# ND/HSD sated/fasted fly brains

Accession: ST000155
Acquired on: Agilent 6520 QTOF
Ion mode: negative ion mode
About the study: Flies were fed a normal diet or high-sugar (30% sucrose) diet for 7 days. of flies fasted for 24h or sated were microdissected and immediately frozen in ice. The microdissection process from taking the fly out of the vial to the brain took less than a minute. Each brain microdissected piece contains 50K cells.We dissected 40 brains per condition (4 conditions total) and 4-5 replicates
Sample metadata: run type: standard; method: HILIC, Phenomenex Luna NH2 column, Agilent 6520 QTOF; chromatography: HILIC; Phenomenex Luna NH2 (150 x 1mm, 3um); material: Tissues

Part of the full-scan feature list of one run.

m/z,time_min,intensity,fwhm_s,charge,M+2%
288.912,6.46,1.1e3,19,-,-
176.928,6.46,1.0e3,27,-,-
230.988,6.46,5.9e2,12,-,-
312.908,6.47,7.8e2,13,-,-
253.020,6.47,7.1e2,14,-,-
177.041,6.49,8.5e2,17,-,-
447.134,6.49,8.1e2,25,-,-
245.042,6.49,6.9e2,20,-,-
192.903,6.51,1.2e3,70,-,-
158.127,6.51,5.4e2,5,-,-
356.846,6.51,5.3e2,29,-,-
337.894,6.52,7.5e2,12,-,-
265.145,6.52,6.7e2,9,-,-
193.058,6.54,8.3e2,10,-,-
257.925,6.54,6.8e2,11,-,-
281.246,6.54,6.7e2,21,-,-
212.075,6.57,7.0e2,12,-,-
122.967,6.61,7.8e2,53,-,-
205.156,6.61,6.0e2,11,-,-
257.921,6.61,5.3e2,7,-,-
312.906,6.62,8.0e2,34,-,-
435.081,6.62,7.8e2,16,-,-
204.913,6.64,7.1e2,37,-,-
214.913,6.64,5.9e2,16,-,-
269.212,6.64,5.9e2,9,-,-
706.992,6.66,7.3e2,29,-,-
265.147,6.67,7.7e2,16,-,-
330.911,6.67,5.4e2,15,-,-
138.018,6.71,7.3e2,18,-,-
230.915,6.71,7.1e2,55,-,-
135.971,6.72,9.9e2,44,-,-
285.045,6.72,9.5e2,47,-,-
287.911,6.72,5.8e2,25,-,-
352.852,6.74,6.4e2,12,-,-
115.076,6.76,1.1e3,53,-,-
435.085,6.77,6.8e2,14,-,-
235.181,6.79,1.2e3,56,-,-
354.853,6.81,6.7e2,65,-,-
198.957,6.82,6.1e2,8,-,-
234.922,6.84,9.5e2,14,-,-
114.923,6.84,6.2e2,16,-,-
177.039,6.86,8.2e2,12,-,-
212.910,6.86,6.0e2,6,-,-
395.189,6.89,5.9e2,16,-,-
325.024,6.89,5.2e2,7,-,-
120.037,6.94,1.1e3,13,-,-
212.914,6.94,5.6e2,4,-,-
257.924,6.96,6.9e2,12,-,-
174.059,6.96,5.9e2,13,-,-
261.058,6.99,8.2e2,44,-,-
254.903,6.99,7.0e2,7,-,-
265.146,6.99,6.0e2,11,-,-
337.896,7.02,6.1e2,28,-,-
386.818,7.02,5.4e2,29,-,-
94.982,7.04,5.7e2,11,-,-
330.912,7.06,5.6e2,10,-,-
186.972,7.07,8.9e2,66,-,-
706.995,7.09,6.5e2,27,-,-
352.856,7.09,6.2e2,16,-,-
234.919,7.11,9.9e2,8,-,-
212.909,7.12,7.9e2,18,-,-
727.990,7.14,5.7e2,42,-,-
134.972,7.16,1.1e3,53,-,-
254.907,7.17,7.7e2,15,-,-
137.936,7.17,5.7e2,33,-,-
177.035,7.19,7.3e2,12,-,-
241.218,7.19,6.3e2,25,-,-
209.934,7.19,5.4e2,42,-,-
196.934,7.21,5.5e2,11,-,-
310.896,7.22,7.2e2,18,-,-
265.146,7.24,7.3e2,26,-,-
388.816,7.24,6.4e2,34,-,-
233.924,7.26,1.1e3,24,-,-
212.074,7.26,6.0e2,49,-,-
285.045,7.31,9.2e2,12,-,-
256.235,7.31,6.8e2,17,-,-
435.081,7.31,5.8e2,24,-,-
177.042,7.32,8.0e2,8,-,-
200.173,7.32,6.6e2,7,-,-
312.906,7.34,7.4e2,27,-,-
330.916,7.34,5.3e2,16,-,-
257.921,7.36,5.4e2,19,-,-
254.958,7.37,8.1e2,44,-,-
254.904,7.39,1.1e3,26,-,-
310.901,7.39,6.6e2,26,-,-
188.936,7.39,6.4e2,13,-,-
130.991,7.41,5.6e2,10,-,-
1031.989,7.41,5.5e2,14,-,-
214.913,7.42,8.3e2,17,-,-
121.030,7.42,7.7e2,38,-,-
212.910,7.42,5.8e2,6,-,-
150.937,7.44,6.9e2,17,-,-
253.020,7.46,6.7e2,46,-,-
352.855,7.49,7.5e2,28,-,-
325.021,7.49,5.2e2,17,-,-
396.858,7.52,5.5e2,15,-,-
188.938,7.54,5.6e2,18,-,-
177.040,7.56,8.5e2,19,-,-
150.939,7.57,6.2e2,7,-,-
230.984,7.59,7.0e2,10,-,-
185.156,7.61,1.0e3,8,-,-
233.045,7.62,1.3e3,27,-,-
212.077,7.62,6.0e2,20,-,-
256.235,7.62,5.5e2,33,-,-
209.933,7.62,5.2e2,21,-,-
254.956,7.64,9.1e2,17,-,-
285.047,7.64,9.0e2,6,-,-
137.936,7.64,5.6e2,8,-,-
235.180,7.66,9.6e2,39,-,-
283.263,7.69,1.3e3,35,-,-
233.042,7.69,1.3e3,14,-,-
253.020,7.71,6.3e2,10,-,-
312.902,7.71,5.8e2,22,-,-
261.058,7.72,1.2e3,31,-,-
1031.977,7.72,9.5e2,11,-,-
794.005,7.72,7.1e2,11,-,-
706.994,7.72,5.9e2,49,-,-
241.216,7.74,6.4e2,10,-,-
188.941,7.74,5.1e2,8,-,-
274.881,7.76,6.0e2,8,-,-
330.911,7.76,6.0e2,12,-,-
233.922,7.77,1.3e3,20,-,-
237.079,7.77,1.1e3,13,-,-
214.912,7.81,7.6e2,9,-,-
192.952,7.81,5.3e2,14,-,-
205.159,7.86,6.2e2,89,-,-
253.017,7.87,5.3e2,7,-,-
177.037,7.89,1.1e3,11,-,-
313.186,7.89,1.0e3,8,-,-
94.980,7.89,8.9e2,46,-,-
227.204,7.91,7.9e2,6,-,-
186.971,7.91,7.4e2,14,-,-
192.902,7.92,1.2e3,40,-,-
114.925,7.92,9.8e2,31,-,-
261.057,7.92,6.1e2,5,-,-
188.942,7.94,5.7e2,20,-,-
358.875,7.96,6.8e2,6,-,-
198.951,7.97,5.3e2,7,-,-
119.975,7.99,1.2e3,17,-,-
285.045,7.99,9.2e2,27,-,-
257.924,7.99,5.3e2,31,-,-
283.264,8.04,1.3e3,14,-,-
233.923,8.04,1.2e3,58,-,-
176.929,8.04,1.1e3,102,-,-
335.900,8.04,7.1e2,64,-,-
271.168,8.06,5.9e2,5,-,-
234.923,8.07,1.1e3,55,-,-
212.910,8.09,6.6e2,13,-,-
271.081,8.11,5.7e2,12,-,-
435.084,8.16,5.1e2,20,-,-
204.914,8.17,6.6e2,13,-,-
193.056,8.19,1.1e3,16,-,-
352.854,8.19,7.6e2,22,-,-
135.970,8.19,7.5e2,18,-,-
214.917,8.19,6.7e2,8,-,-
209.069,8.21,5.3e2,20,-,-
330.913,8.22,6.2e2,12,-,-
129.090,8.22,5.7e2,31,-,-
261.059,8.26,1.3e3,22,-,-
1031.978,8.26,1.2e3,4,-,-
807.988,8.26,7.7e2,53,-,-
249.028,8.29,1.2e3,12,-,-
253.020,8.29,8.8e2,27,-,-
152.934,8.29,7.7e2,50,-,-
325.021,8.29,6.0e2,35,-,-
315.252,8.31,9.9e2,17,-,-
354.856,8.31,5.6e2,35,-,-
294.888,8.31,5.5e2,10,-,-
193.051,8.34,1.2e3,7,-,-
230.987,8.36,5.8e2,19,-,-
168.963,8.36,5.2e2,9,-,-
180.035,8.36,5.1e2,5,-,-
257.156,8.37,7.9e2,8,-,-
134.972,8.39,1.1e3,81,-,-
124.991,8.41,8.4e2,8,-,-
605.995,8.41,5.2e2,28,-,-
261.056,8.42,7.5e2,15,-,-
312.903,8.42,7.2e2,13,-,-
358.878,8.42,6.7e2,28,-,-
254.904,8.44,1.1e3,180,-,-
177.038,8.44,8.0e2,9,-,-
271.082,8.44,5.9e2,9,-,-
150.939,8.46,6.0e2,19,-,-
208.071,8.47,1.2e3,23,-,-
254.956,8.47,8.6e2,27,-,-
265.148,8.47,7.2e2,10,-,-
330.914,8.51,6.5e2,14,-,-
212.076,8.51,5.7e2,8,-,-
364.890,8.51,5.3e2,12,-,-
253.018,8.52,6.1e2,24,-,-
352.849,8.56,6.8e2,14,-,-
256.236,8.57,5.8e2,32,-,-
275.104,8.57,5.4e2,19,-,-
268.154,8.59,9.3e2,11,-,-
186.973,8.59,8.5e2,47,-,-
119.975,8.59,5.8e2,20,-,-
233.047,8.61,1.1e3,7,-,-
177.040,8.61,9.8e2,29,-,-
230.915,8.61,5.8e2,35,-,-
188.936,8.62,5.9e2,7,-,-
